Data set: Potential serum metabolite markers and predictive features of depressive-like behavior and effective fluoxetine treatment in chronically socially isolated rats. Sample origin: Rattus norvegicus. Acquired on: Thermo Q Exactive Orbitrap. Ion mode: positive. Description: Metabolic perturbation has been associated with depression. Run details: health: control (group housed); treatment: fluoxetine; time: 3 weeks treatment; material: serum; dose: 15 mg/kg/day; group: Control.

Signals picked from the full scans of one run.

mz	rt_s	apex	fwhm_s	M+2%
112.0867	867	2.4e4	27	-
166.0973	867	2.0e4	20	-
189.0801	867	2.0e4	40	-
187.1438	871	6.6e5	13	-
227.1749	871	1.2e5	13	-
142.1225	871	1.0e5	30	-
253.1995	871	8.8e4	13	-
209.1261	871	7.3e4	13	-
684.2539	871	4.8e4	10	-
298.1864	874	2.1e4	30	-
110.0080	877	9.3e4	20	-
204.1228	877	2.0e4	86	-
180.0863	881	6.4e5	13	-
141.1132	881	4.1e5	30	-
162.0758	881	3.1e5	17	-
225.1317	881	2.8e5	27	-
217.1542	881	1.8e5	13	-
172.1077	881	1.7e5	13	-
204.1471	881	1.5e5	27	-
202.0682	881	9.2e4	13	-
231.1697	881	8.8e4	13	-
136.0481	881	3.6e4	37	-
413.2651	881	2.6e4	63	-
174.1122	881	2.3e4	50	-
259.0896	881	1.8e4	56	-
144.9819	884	1.0e6	50	-
84.0806	884	7.7e5	53	-
114.0660	884	6.2e5	43	-
84.0573	884	4.7e5	40	-
255.1333	884	3.7e5	40	-
199.1186	884	2.4e5	13	-
110.0599	884	8.8e4	172	-
203.1394	884	5.7e4	13	-
460.2504	884	5.5e4	13	-
393.2967	884	4.9e4	43	-
126.0183	884	2.4e4	155	-
760.5789	884	2.2e4	93	-
183.0613	884	1.9e4	30	-
198.1234	887	1.6e6	13	-
220.1052	887	8.0e5	13	-
130.1588	887	6.6e5	17	-
154.1336	887	5.0e5	13	-
238.1089	887	4.1e4	112	-
212.1390	887	3.8e4	33	-
151.0408	887	2.4e4	23	-
242.0752	887	2.3e4	50	-
210.1119	887	2.1e4	33	-
165.0098	887	2.1e4	53	-
105.9533	887	2.0e4	43	-
216.0838	887	1.8e4	73	-
260.1598	891	2.1e5	17	-
222.1961	891	1.3e5	13	-
266.1856	891	9.8e4	20	-
114.5582	891	5.4e4	69	-
621.3488	891	4.0e4	13	-
784.5808	891	2.0e4	83	-
158.1285	894	1.2e5	27	-
203.1422	894	6.5e4	26	-
229.0791	894	5.6e4	13	-
112.0058	894	2.4e4	36	-
226.1350	894	2.0e4	20	-
123.0401	897	6.7e5	73	12
884.7052	897	1.1e5	13	-
193.0621	897	7.9e4	73	-
181.0141	897	7.5e4	268	-
884.4545	897	6.8e4	13	-
404.1740	897	3.8e4	13	-
95.0437	897	3.2e4	79	-
811.6004	897	2.5e4	163	-
125.9858	897	2.4e4	30	-
94.5453	897	2.4e4	66	-
155.9935	897	2.3e4	20	-
222.0677	897	2.1e4	23	-
127.0500	897	1.9e4	43	-
165.0507	901	1.1e6	69	14
192.0614	901	7.8e5	66	16
164.0666	901	4.9e5	66	15
152.0358	901	4.5e5	69	-
141.1132	901	3.4e5	13	-
217.1542	901	1.7e5	16	-
206.0770	901	1.2e5	63	-
110.0081	901	1.2e5	56	-
166.0511	901	1.2e5	73	-
169.0455	901	7.4e4	66	-
170.0408	901	6.5e4	69	-
141.0506	901	6.2e4	66	-
265.0148	901	5.1e4	43	-
177.9958	901	2.9e4	69	-
222.0218	901	2.7e4	46	-
94.5466	901	2.5e4	33	-
151.0414	901	2.5e4	49	-
296.9646	901	2.0e4	59	-
94.0449	904	1.7e5	69	-
124.0237	904	4.9e4	66	-
211.0560	904	3.9e4	66	-
248.9827	904	2.7e4	53	-
116.0800	904	1.9e4	70	-
222.1486	904	1.8e4	43	-
98.0962	904	1.8e4	43	-
197.0005	907	5.2e5	238	-
197.1030	907	4.2e5	13	-
60.0446	907	2.5e5	82	-
223.9880	907	1.4e5	112	-
219.0849	907	1.2e5	13	-
247.1395	907	9.9e4	13	-
211.1186	907	7.4e4	16	-
206.1140	907	6.2e4	16	-
110.0711	907	6.2e4	23	-
167.9983	907	4.9e4	30	-
195.9933	907	4.8e4	30	-
271.1031	907	4.3e4	13	-
178.9904	907	3.4e4	59	-
200.9963	907	3.3e4	46	-
124.0435	907	2.6e4	73	-
238.0268	907	2.4e4	79	-
213.9825	907	2.0e4	96	-
276.1547	910	2.2e5	16	-
180.0864	910	1.7e5	16	-
165.0701	910	2.5e4	56	-
82.0133	910	2.5e4	53	-
228.0968	910	2.5e4	20	-
211.0673	910	2.4e4	43	-
225.1229	914	6.3e5	16	-
219.1335	914	3.6e5	13	-
240.1700	914	1.1e5	13	-
650.3597	914	6.5e4	13	-
75.0552	914	2.2e4	135	-
138.0661	914	2.1e4	36	-
216.1451	917	2.5e5	16	-
223.0742	917	1.5e5	16	-
317.1812	917	1.3e5	16	-
108.5761	917	1.0e5	16	-
288.1182	917	8.1e4	13	-
83.0393	917	3.3e4	69	-
196.0036	917	2.0e4	66	-
241.0305	920	1.4e6	13	8
143.1177	920	7.6e5	13	-
84.0806	920	7.4e5	36	-
196.1532	920	6.0e5	13	-
245.0376	920	5.4e5	13	-
249.0447	920	4.1e5	13	-
210.1208	920	2.7e5	16	-
285.1186	920	2.0e5	16	-
279.6855	920	1.8e5	16	-
239.1384	920	1.7e5	13	-
232.1026	920	7.9e4	13	-
100.0719	920	5.1e4	26	-
293.0084	920	2.3e4	16	-
203.1387	924	2.5e5	16	-
168.0765	924	2.0e5	26	-
188.1274	924	5.3e4	20	-
71.0127	924	2.4e4	232	-
252.1701	924	2.2e4	16	-
123.0913	924	2.0e4	30	-
244.1287	927	9.5e4	16	-
199.1425	927	6.1e4	13	-
112.1119	927	2.0e4	56	-
259.1394	930	2.7e5	13	-
260.1962	930	9.2e4	20	-
130.0610	930	3.5e4	219	-
232.1649	930	3.1e4	13	-
101.0725	930	3.0e4	53	-
254.0936	930	2.1e4	112	-
88.0755	933	1.1e6	132	-
144.9819	933	9.2e5	66	-
288.2022	933	9.0e5	13	-
130.1588	933	7.0e5	13	-
141.1132	933	3.6e5	158	-
125.0150	933	3.0e5	135	-
226.0802	933	2.2e5	674	-
215.1134	933	1.6e5	13	-
202.1546	933	9.0e4	13	-
250.1771	933	5.7e4	106	-
138.0912	933	5.0e4	222	-
238.1113	933	4.9e4	132	-
139.0976	933	3.8e4	105	-
328.3202	933	3.1e4	215	-
117.1020	933	2.8e4	132	-
277.2001	933	2.3e4	30	-
150.0912	933	2.1e4	76	-
413.2648	933	1.9e4	20	-
216.9222	933	1.9e4	30	-
246.1443	937	2.5e5	16	-
286.1754	937	2.0e5	30	-
159.1125	937	5.3e4	23	-
189.0730	937	5.1e4	102	-
198.1234	937	4.2e4	23	-
228.2318	937	3.8e4	182	-
145.0969	937	2.8e4	43	-
106.0861	937	2.3e4	119	-
304.1607	940	7.4e5	16	-
196.1805	940	1.0e5	13	-
125.9858	940	1.9e4	39	-
210.1208	943	2.4e5	13	-
211.1161	943	1.2e5	23	-
190.1314	943	8.7e4	20	-
172.1077	943	6.1e4	13	-
171.1124	943	5.2e4	20	-
233.0980	943	4.8e4	13	-
141.9831	943	4.3e4	125	-
